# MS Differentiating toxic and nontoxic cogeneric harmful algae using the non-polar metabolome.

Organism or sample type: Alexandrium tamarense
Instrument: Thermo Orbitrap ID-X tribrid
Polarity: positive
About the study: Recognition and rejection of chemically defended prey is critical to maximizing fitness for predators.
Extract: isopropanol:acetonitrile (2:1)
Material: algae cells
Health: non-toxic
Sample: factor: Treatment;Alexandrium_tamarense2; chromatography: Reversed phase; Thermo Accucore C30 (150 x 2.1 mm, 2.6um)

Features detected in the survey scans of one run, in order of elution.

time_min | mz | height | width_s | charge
8.13 | 1597.426 | 1.1e6 | 5 | 1
8.13 | 1020.874 | 6.4e5 | 6 | 1
8.14 | 1451.301 | 5.0e6 | 3 | 1
8.14 | 944.770 | 8.4e5 | 4 | 1
8.14 | 966.848 | 2.8e6 | 6 | -
8.14 | 980.864 | 2.1e6 | 5 | 1
8.14 | 854.760 | 2.1e6 | 4 | 1
8.14 | 1090.904 | 1.6e6 | 3 | 1
8.14 | 786.717 | 1.1e6 | 6 | 1
8.14 | 1624.445 | 1.1e6 | 8 | 1
8.14 | 1584.320 | 7.5e5 | 4 | -
8.15 | 1529.348 | 4.5e6 | 4 | 1
8.15 | 1579.364 | 3.0e6 | 4 | 1
8.15 | 1508.288 | 2.5e6 | 4 | 1
8.15 | 1553.348 | 2.1e6 | 4 | 1
8.15 | 1535.307 | 1.4e6 | 4 | 1
8.15 | 1650.462 | 9.7e5 | 3 | -
8.15 | 1700.478 | 8.9e5 | 5 | -
8.15 | 1534.304 | 8.9e5 | 6 | -
8.16 | 726.643 | 1.5e6 | 5 | 1
8.16 | 741.654 | 1.5e6 | 5 | 1
8.16 | 1024.833 | 1.2e6 | 4 | 1
8.16 | 173.449 | 1.2e6 | 9 | -
8.16 | 1068.895 | 1.1e6 | 3 | 1
8.16 | 686.600 | 9.3e5 | 4 | -
8.16 | 413.308 | 7.0e5 | 2 | -
8.17 | 756.690 | 4.6e6 | 5 | 1
8.17 | 727.638 | 3.6e6 | 5 | 1
8.17 | 173.448 | 1.3e6 | 4 | -
8.17 | 1585.322 | 7.7e5 | 4 | 1
8.17 | 1558.303 | 7.5e5 | 4 | 1
8.18 | 742.674 | 1.8e6 | 6 | 1
8.18 | 1140.916 | 1.5e6 | 15 | -
8.18 | 1387.225 | 1.2e6 | 4 | 1
8.18 | 1132.927 | 8.1e5 | 4 | 1
8.18 | 1053.788 | 8.1e5 | 5 | -
8.18 | 932.807 | 7.3e5 | 4 | 1
8.18 | 1731.425 | 6.8e5 | 3 | -
8.19 | 825.694 | 2.7e6 | 6 | 1
8.19 | 982.822 | 2.1e6 | 4 | 1
8.19 | 1090.904 | 1.4e6 | 3 | -
8.19 | 730.665 | 1.3e6 | 6 | -
8.19 | 1118.911 | 7.8e5 | 5 | 1
8.19 | 849.774 | 6.7e5 | 6 | -
8.20 | 894.812 | 1.6e6 | 4 | 1
8.20 | 884.770 | 8.2e5 | 7 | 1
8.20 | 1202.911 | 8.0e5 | 3 | 1
8.20 | 934.786 | 7.4e5 | 6 | -
8.20 | 876.713 | 7.4e5 | 6 | -
8.21 | 1190.932 | 2.1e6 | 8 | 1
8.21 | 1141.920 | 1.2e6 | 28 | -
8.21 | 1114.901 | 1.1e6 | 18 | 1
8.21 | 1794.485 | 1.1e6 | 4 | -
8.22 | 958.822 | 2.6e6 | 3 | 1
8.22 | 1555.363 | 1.5e6 | 3 | 1
8.22 | 1214.932 | 1.4e6 | 9 | 1
8.22 | 1560.318 | 8.3e5 | 3 | 1
8.23 | 1089.889 | 1.1e6 | 8 | -
8.24 | 898.786 | 5.0e6 | 2 | 1
8.24 | 972.801 | 3.8e6 | 4 | 1
8.24 | 878.729 | 3.3e6 | 4 | 1
8.24 | 954.791 | 2.4e6 | 4 | 1
8.24 | 1795.486 | 2.1e6 | 4 | 1
8.24 | 904.776 | 8.2e5 | 3 | 1
8.24 | 1605.380 | 7.7e5 | 3 | -
8.25 | 1100.864 | 3.4e6 | 5 | 1
8.25 | 928.833 | 1.6e6 | 5 | 1
8.25 | 1782.476 | 1.2e6 | 3 | 1
8.25 | 914.818 | 1.0e6 | 4 | 1
8.25 | 900.802 | 4.7e6 | 5 | 1
8.25 | 1018.880 | 3.6e6 | 6 | 1
8.25 | 1088.885 | 1.7e6 | 8 | -
8.25 | 573.488 | 1.3e6 | 3 | 1
8.25 | 1649.460 | 1.2e6 | 3 | 1
8.25 | 903.821 | 1.0e6 | 6 | -
8.25 | 1706.446 | 8.6e5 | 4 | 1
8.25 | 1759.473 | 7.1e5 | 7 | -
8.25 | 1680.431 | 6.8e5 | 6 | 1
8.25 | 888.802 | 6.7e5 | 6 | -
8.25 | 865.806 | 6.5e5 | 4 | -
8.26 | 877.726 | 4.9e6 | 7 | -
8.26 | 1008.886 | 3.8e6 | 6 | 1
8.26 | 932.855 | 3.3e6 | 5 | 1
8.26 | 978.849 | 2.0e6 | 6 | 1
8.26 | 1853.554 | 1.8e6 | 3 | 1
8.26 | 1167.936 | 1.5e6 | 10 | 1
8.26 | 929.748 | 1.4e6 | 8 | -
8.26 | 577.519 | 1.3e6 | 4 | 1
8.26 | 1699.475 | 8.8e5 | 5 | 1
8.26 | 1733.464 | 7.1e5 | 6 | -
8.26 | 964.833 | 6.9e5 | 6 | 1
8.26 | 1761.526 | 6.4e5 | 4 | -
8.27 | 1032.895 | 2.3e6 | 6 | 1
8.27 | 1686.500 | 9.5e5 | 4 | -
8.27 | 887.781 | 8.0e5 | 4 | -
8.27 | 910.786 | 6.5e5 | 8 | 1
8.28 | 851.710 | 5.1e6 | 8 | -
8.28 | 1756.462 | 1.5e6 | 7 | 1
8.28 | 875.790 | 1.5e6 | 4 | 1
8.28 | 926.854 | 1.2e6 | 6 | 1
8.28 | 1832.492 | 8.1e5 | 6 | 1
8.28 | 551.503 | 7.8e5 | 6 | -
8.28 | 940.869 | 6.8e5 | 5 | -
8.28 | 1735.515 | 6.3e5 | 3 | 1
8.28 | 963.812 | 6.2e5 | 3 | 1
8.29 | 950.818 | 3.0e6 | 5 | 1
8.29 | 1775.506 | 2.6e6 | 4 | 1
8.29 | 808.739 | 2.0e6 | 5 | 1
8.29 | 173.448 | 1.6e6 | 5 | -
8.29 | 902.817 | 1.5e6 | 5 | -
8.29 | 782.724 | 1.3e6 | 5 | 1
8.29 | 1730.447 | 1.0e6 | 6 | 1
8.29 | 623.503 | 6.2e5 | 4 | -
8.30 | 940.833 | 1.2e6 | 4 | -
8.31 | 852.713 | 3.4e6 | 8 | 1
8.31 | 1008.838 | 1.2e6 | 4 | 1
8.31 | 1806.478 | 8.6e5 | 6 | 1
8.31 | 953.836 | 8.3e5 | 6 | 1
8.31 | 880.775 | 6.4e5 | 3 | -
8.32 | 928.744 | 3.8e6 | 8 | -
8.32 | 1152.895 | 3.2e6 | 4 | 1
8.32 | 792.781 | 1.8e6 | 4 | 1
8.32 | 1050.849 | 1.2e6 | 4 | 1
8.32 | 893.901 | 9.2e5 | 4 | 1
8.32 | 1737.519 | 6.3e5 | 4 | -
8.33 | 1216.948 | 3.1e6 | 9 | 1
8.33 | 1166.932 | 1.8e6 | 9 | -
8.33 | 978.885 | 1.1e6 | 4 | 1
8.33 | 879.885 | 1.0e6 | 4 | 1
8.35 | 828.744 | 7.3e5 | 4 | 1
8.35 | 913.762 | 6.7e5 | 4 | -
8.35 | 992.900 | 6.2e5 | 4 | 1
8.36 | 1192.948 | 2.2e6 | 7 | 1
8.36 | 479.392 | 1.6e6 | 10 | -
8.36 | 834.755 | 1.3e6 | 7 | 1
8.36 | 1090.901 | 1.2e6 | 16 | -
8.36 | 979.773 | 8.0e5 | 4 | 1
8.36 | 1868.504 | 8.0e5 | 4 | 1
8.36 | 953.757 | 2.2e6 | 4 | 1
8.36 | 1003.773 | 1.0e6 | 4 | 1
8.36 | 1044.895 | 6.2e5 | 4 | 1
8.38 | 1242.964 | 1.3e6 | 10 | -
8.38 | 1091.904 | 1.0e6 | 13 | 1
8.38 | 413.266 | 8.7e5 | 7 | 1
8.40 | 1126.880 | 9.7e5 | 4 | 1
8.41 | 929.757 | 2.2e6 | 3 | 1
8.41 | 994.880 | 1.9e6 | 4 | 1
8.41 | 1008.896 | 1.6e6 | 4 | 1
8.41 | 903.741 | 1.2e6 | 4 | 1
8.41 | 1243.967 | 1.2e6 | 9 | -
8.41 | 952.833 | 7.3e5 | 3 | 1
8.42 | 877.726 | 3.4e6 | 3 | 1
8.42 | 956.864 | 2.5e6 | 4 | 1
8.42 | 968.864 | 1.3e6 | 4 | 1
8.42 | 982.880 | 9.3e5 | 4 | 1
8.43 | 882.791 | 3.7e6 | 5 | 1
8.43 | 942.849 | 3.6e6 | 4 | 1
8.43 | 952.869 | 6.8e5 | 3 | 1
8.44 | 880.797 | 1.7e6 | 4 | 1
8.45 | 860.770 | 1.5e6 | 10 | 1
8.45 | 1703.507 | 6.7e5 | 4 | 1
8.46 | 1658.446 | 2.1e6 | 6 | 1
8.46 | 1677.491 | 1.5e6 | 4 | 1
8.46 | 804.744 | 1.3e6 | 4 | 1
8.46 | 843.684 | 6.7e5 | 5 | 1
8.47 | 854.760 | 4.6e6 | 5 | 1
8.47 | 876.802 | 1.9e6 | 4 | 1
8.47 | 904.833 | 7.5e5 | 5 | 1
8.47 | 1632.431 | 5.1e6 | 4 | 1
8.47 | 851.789 | 3.7e6 | 5 | 1
8.47 | 879.821 | 2.2e6 | 4 | -
8.47 | 878.817 | 2.1e6 | 5 | -
8.47 | 523.472 | 2.0e6 | 4 | 1
8.47 | 549.488 | 2.0e6 | 4 | 1
8.47 | 1024.833 | 2.0e6 | 4 | 1
8.47 | 864.802 | 1.3e6 | 4 | 1
8.47 | 577.519 | 1.2e6 | 4 | 1
8.47 | 910.786 | 8.9e5 | 6 | 1
8.47 | 895.698 | 8.3e5 | 4 | 1
8.47 | 1213.032 | 7.1e5 | 4 | 1
8.47 | 828.744 | 6.7e5 | 4 | 1
8.47 | 750.734 | 6.5e5 | 4 | 1
8.48 | 850.786 | 4.1e6 | 3 | -
8.48 | 173.449 | 9.4e5 | 4 | -
8.48 | 863.781 | 7.5e5 | 4 | 1
8.49 | 801.695 | 3.7e6 | 5 | 1
8.49 | 1606.415 | 2.8e6 | 4 | 1
8.49 | 1575.445 | 1.5e6 | 3 | 1
8.49 | 1942.522 | 8.1e5 | 3 | 1
8.50 | 1218.964 | 1.2e6 | 10 | 1
8.50 | 173.448 | 8.3e5 | 6 | -
8.50 | 978.885 | 7.2e5 | 6 | 1
8.51 | 1679.506 | 2.9e6 | 7 | 1
8.51 | 916.797 | 2.7e6 | 5 | 1
8.51 | 858.791 | 1.7e6 | 4 | 1
8.51 | 852.802 | 6.3e5 | 3 | -
8.52 | 908.807 | 5.1e6 | 4 | 1
8.52 | 1684.462 | 1.1e6 | 6 | 1
8.53 | 883.794 | 2.5e6 | 4 | -
8.53 | 1036.869 | 1.6e6 | 5 | 1
8.53 | 930.849 | 8.2e5 | 6 | -
8.54 | 1705.522 | 1.9e6 | 4 | 1
8.54 | 1731.537 | 1.1e6 | 4 | 1
8.55 | 972.802 | 4.5e6 | 4 | 1
8.55 | 1116.917 | 2.6e6 | 12 | 1
8.55 | 902.817 | 2.5e6 | 4 | 1
8.55 | 1710.478 | 9.0e5 | 4 | 1
8.55 | 890.817 | 6.3e5 | 7 | 1
8.56 | 968.864 | 1.4e6 | 4 | 1
8.56 | 903.741 | 1.3e6 | 5 | 1
8.56 | 877.805 | 1.1e6 | 4 | -
8.56 | 982.880 | 8.2e5 | 4 | 1
8.58 | 1092.917 | 2.2e6 | 7 | 1
8.58 | 1097.872 | 6.9e5 | 6 | 1
8.59 | 728.659 | 1.1e6 | 5 | 1
8.59 | 1147.888 | 9.7e5 | 6 | 1
8.59 | 413.266 | 1.0e6 | 5 | -
8.60 | 1142.932 | 3.4e6 | 9 | 1
8.60 | 1121.872 | 9.2e5 | 5 | 1
8.60 | 1159.866 | 8.7e5 | 4 | 1
8.60 | 1133.851 | 7.7e5 | 4 | 1
8.61 | 830.760 | 2.6e6 | 4 | 1
8.62 | 976.833 | 1.8e6 | 4 | 1
8.64 | 915.778 | 1.0e6 | 5 | 1
8.64 | 1000.833 | 7.0e5 | 4 | 1
8.64 | 905.757 | 6.2e5 | 5 | 1
8.65 | 862.786 | 1.2e6 | 7 | 1
8.65 | 970.880 | 9.0e5 | 6 | 1
8.65 | 1705.523 | 7.3e5 | 5 | -
8.66 | 980.901 | 2.4e6 | 5 | 1
8.66 | 889.762 | 1.4e6 | 4 | 1
8.66 | 994.916 | 1.3e6 | 4 | 1
8.66 | 1035.915 | 8.3e5 | 5 | 1
8.66 | 1737.497 | 6.3e5 | 6 | 1
8.67 | 954.885 | 2.4e6 | 4 | 1
8.67 | 1078.895 | 1.8e6 | 5 | 1
8.67 | 968.901 | 1.6e6 | 4 | 1
8.67 | 955.772 | 1.5e6 | 6 | 1
8.67 | 173.448 | 6.8e5 | 4 | -
8.68 | 836.771 | 4.0e6 | 5 | 1
8.68 | 902.817 | 2.7e6 | 6 | 1
8.68 | 1020.896 | 1.9e6 | 4 | 1
8.68 | 1731.538 | 1.6e6 | 3 | 1
8.68 | 930.848 | 1.1e6 | 4 | 1
8.68 | 1742.562 | 1.0e6 | 3 | 1
8.68 | 906.849 | 8.9e5 | 5 | -
8.68 | 891.527 | 8.7e5 | 4 | 1
8.68 | 1040.885 | 7.6e5 | 10 | 1
8.68 | 980.864 | 7.0e5 | 4 | 1
8.68 | 1807.569 | 6.5e5 | 4 | 1
8.69 | 1781.554 | 2.1e6 | 4 | 1
8.69 | 1034.911 | 1.4e6 | 5 | -
8.69 | 1831.569 | 8.9e5 | 4 | 1
8.69 | 1786.509 | 8.6e5 | 3 | 1
8.70 | 810.755 | 8.1e5 | 6 | 1
8.70 | 945.731 | 6.5e5 | 4 | 1
8.70 | 953.836 | 1.2e6 | 5 | 1
8.70 | 952.834 | 1.1e6 | 4 | -
8.71 | 754.729 | 1.3e6 | 5 | 1
8.71 | 907.917 | 6.9e5 | 4 | 1
8.72 | 820.812 | 7.6e5 | 4 | 1
8.73 | 1123.888 | 1.0e6 | 8 | 1
8.74 | 1007.804 | 1.8e6 | 4 | 1
8.74 | 1028.863 | 7.1e5 | 4 | 1
8.75 | 981.788 | 1.7e6 | 4 | 1
8.75 | 1072.927 | 1.2e6 | 5 | 1
8.75 | 808.776 | 8.8e5 | 4 | 1
8.75 | 861.731 | 7.1e5 | 4 | -
8.76 | 1118.932 | 3.0e6 | 15 | 1
8.76 | 1046.911 | 1.3e6 | 5 | 1
8.76 | 1086.943 | 1.1e6 | 4 | 1
8.76 | 1060.927 | 1.0e6 | 4 | 1
8.76 | 493.408 | 9.7e5 | 23 | -
8.76 | 862.734 | 6.4e5 | 4 | 1
8.77 | 1026.849 | 1.0e6 | 4 | 1
8.77 | 806.760 | 8.4e5 | 4 | 1
8.78 | 1146.955 | 8.3e5 | 8 | -
8.78 | 1149.903 | 7.6e5 | 8 | 1
8.79 | 1416.159 | 1.5e6 | 4 | 1
8.80 | 369.352 | 3.1e6 | 4 | 1
8.80 | 1042.901 | 1.3e6 | 7 | 1
8.80 | 719.574 | 1.3e6 | 4 | 1
8.80 | 1194.964 | 1.1e6 | 20 | 1
8.81 | 1168.948 | 2.7e6 | 17 | 1
8.81 | 1144.948 | 2.4e6 | 13 | 1
8.81 | 1000.833 | 2.4e6 | 4 | 1
8.81 | 479.392 | 1.8e6 | 15 | -
8.81 | 860.807 | 9.4e5 | 4 | 1
8.82 | 413.266 | 1.0e6 | 9 | -
8.82 | 926.817 | 4.2e6 | 4 | 1
8.83 | 970.880 | 1.3e6 | 5 | 1
8.83 | 905.757 | 1.2e6 | 3 | 1
8.83 | 984.896 | 8.1e5 | 4 | 1
8.83 | 1573.387 | 7.8e5 | 3 | 1
8.85 | 904.833 | 2.7e6 | 4 | 1
8.85 | 887.746 | 9.5e5 | 7 | -
8.85 | 1740.524 | 7.7e5 | 4 | 1
8.86 | 1735.569 | 3.0e6 | 4 | 1
8.86 | 908.807 | 8.9e5 | 4 | 1
8.87 | 577.519 | 1.7e6 | 4 | 1
8.87 | 932.864 | 1.2e6 | 5 | 1
8.87 | 778.765 | 8.8e5 | 7 | 1
8.87 | 923.729 | 8.1e5 | 6 | 1
8.88 | 1688.493 | 2.6e6 | 4 | 1
8.88 | 1714.509 | 2.2e6 | 4 | 1
8.88 | 952.869 | 1.6e6 | 4 | 1
8.88 | 1715.544 | 1.0e6 | 4 | 1
8.88 | 173.448 | 8.1e5 | 7 | -
8.88 | 1741.559 | 7.1e5 | 3 | 1
8.89 | 906.849 | 2.2e6 | 4 | 1
8.89 | 1665.527 | 9.9e5 | 3 | 1
8.89 | 880.824 | 9.0e5 | 4 | -
8.89 | 892.833 | 8.9e5 | 5 | -
8.89 | 966.885 | 8.8e5 | 4 | 1
8.89 | 173.449 | 7.6e5 | 4 | -
8.89 | 891.812 | 7.1e5 | 3 | -
8.89 | 871.715 | 6.5e5 | 6 | 1
8.89 | 902.853 | 6.2e5 | 5 | 1
8.90 | 1657.522 | 3.1e6 | 4 | 1
8.90 | 551.503 | 1.0e6 | 6 | 1
8.90 | 1241.063 | 7.1e5 | 3 | 1
8.91 | 1662.478 | 7.8e5 | 4 | 1
8.91 | 888.750 | 6.8e5 | 8 | -
8.92 | 829.726 | 3.2e6 | 5 | 1
8.92 | 879.821 | 2.2e6 | 4 | -
8.92 | 1769.589 | 6.7e5 | 4 | 1
8.92 | 893.836 | 6.5e5 | 5 | -
8.93 | 908.864 | 3.1e6 | 5 | 1
8.93 | 962.854 | 1.4e6 | 5 | 1
8.93 | 956.900 | 8.2e5 | 4 | 1
8.93 | 1502.310 | 6.4e5 | 3 | 1
8.93 | 1311.172 | 1.6e6 | 3 | 1
8.93 | 1006.916 | 9.9e5 | 5 | 1
8.93 | 1020.932 | 7.0e5 | 4 | 1
8.93 | 941.793 | 7.0e5 | 5 | 1
8.94 | 1171.967 | 4.5e6 | 8 | -
8.94 | 902.817 | 3.8e6 | 9 | 1
8.94 | 664.603 | 1.3e6 | 4 | 1
8.94 | 910.822 | 1.2e6 | 3 | 1
8.94 | 970.916 | 6.2e5 | 4 | 1
8.95 | 1120.948 | 4.1e6 | 8 | 1
8.95 | 1002.849 | 2.7e6 | 4 | 1
8.95 | 1068.917 | 1.2e6 | 17 | 1
8.95 | 1026.849 | 9.0e5 | 4 | 1
8.97 | 978.864 | 2.2e6 | 5 | 1
8.97 | 1125.903 | 1.2e6 | 7 | 1
8.97 | 1191.026 | 6.7e5 | 7 | -
8.97 | 830.796 | 6.5e5 | 4 | 1
8.98 | 931.773 | 8.9e5 | 4 | 1
8.99 | 1172.971 | 1.8e6 | 8 | 1
8.99 | 1175.919 | 1.5e6 | 8 | 1
9.00 | 888.874 | 8.9e5 | 4 | 1
9.01 | 804.781 | 2.1e6 | 4 | 1
9.01 | 874.859 | 1.3e6 | 4 | 1
9.01 | 878.796 | 6.2e5 | 4 | 1
9.03 | 1156.927 | 2.5e6 | 4 | 1
9.03 | 742.650 | 1.1e6 | 5 | 1
9.04 | 413.266 | 1.6e6 | 9 | -
9.04 | 1201.934 | 1.0e6 | 12 | 1
9.04 | 1151.919 | 9.8e5 | 10 | 1
9.05 | 1146.963 | 2.9e6 | 10 | 1
9.05 | 884.807 | 1.3e6 | 4 | 1
9.05 | 1198.986 | 1.3e6 | 11 | -
9.06 | 1094.932 | 1.4e6 | 15 | 1
9.08 | 1028.864 | 3.0e6 | 4 | 1
9.08 | 928.833 | 2.0e6 | 4 | 1
9.08 | 983.804 | 1.1e6 | 5 | 1
9.08 | 981.858 | 7.5e5 | 3 | 1
9.08 | 982.916 | 7.2e5 | 4 | 1
9.08 | 1062.942 | 7.2e5 | 5 | 1
9.09 | 912.838 | 3.9e6 | 4 | 1
9.09 | 1196.979 | 3.9e6 | 12 | 1
9.09 | 1048.927 | 9.1e5 | 4 | 1
9.09 | 1584.218 | 7.8e5 | 4 | 1
9.09 | 1837.616 | 6.5e5 | 3 | 1
9.10 | 986.911 | 4.2e6 | 4 | 1
9.10 | 1036.927 | 3.2e6 | 4 | 1
9.10 | 864.802 | 1.5e6 | 4 | 1
9.10 | 930.849 | 1.2e6 | 4 | 1
9.11 | 1022.911 | 4.5e6 | 4 | 1
9.12 | 1158.958 | 1.1e6 | 4 | 1
9.13 | 808.776 | 1.9e6 | 4 | 1
9.14 | 1222.995 | 1.6e6 | 16 | 1
9.14 | 1172.979 | 1.5e6 | 14 | 1
9.14 | 926.817 | 1.2e6 | 5 | 1
9.15 | 862.822 | 2.0e6 | 5 | 1
9.15 | 787.715 | 1.5e6 | 4 | 1
9.15 | 1098.959 | 7.2e5 | 6 | 1
9.16 | 852.838 | 1.2e6 | 5 | 1
9.16 | 866.854 | 9.4e5 | 5 | 1
9.16 | 1044.917 | 7.4e5 | 6 | 1
9.16 | 836.807 | 2.7e6 | 4 | 1
9.16 | 906.885 | 6.6e5 | 5 | 1
9.17 | 1096.948 | 2.3e6 | 17 | 1
9.17 | 1070.932 | 1.6e6 | 8 | 1
9.17 | 1009.820 | 8.5e5 | 4 | 1
9.17 | 1101.903 | 6.9e5 | 11 | 1
9.19 | 834.791 | 3.7e6 | 4 | 1
9.19 | 839.747 | 8.1e5 | 4 | 1
9.20 | 1054.880 | 5.1e6 | 4 | 1
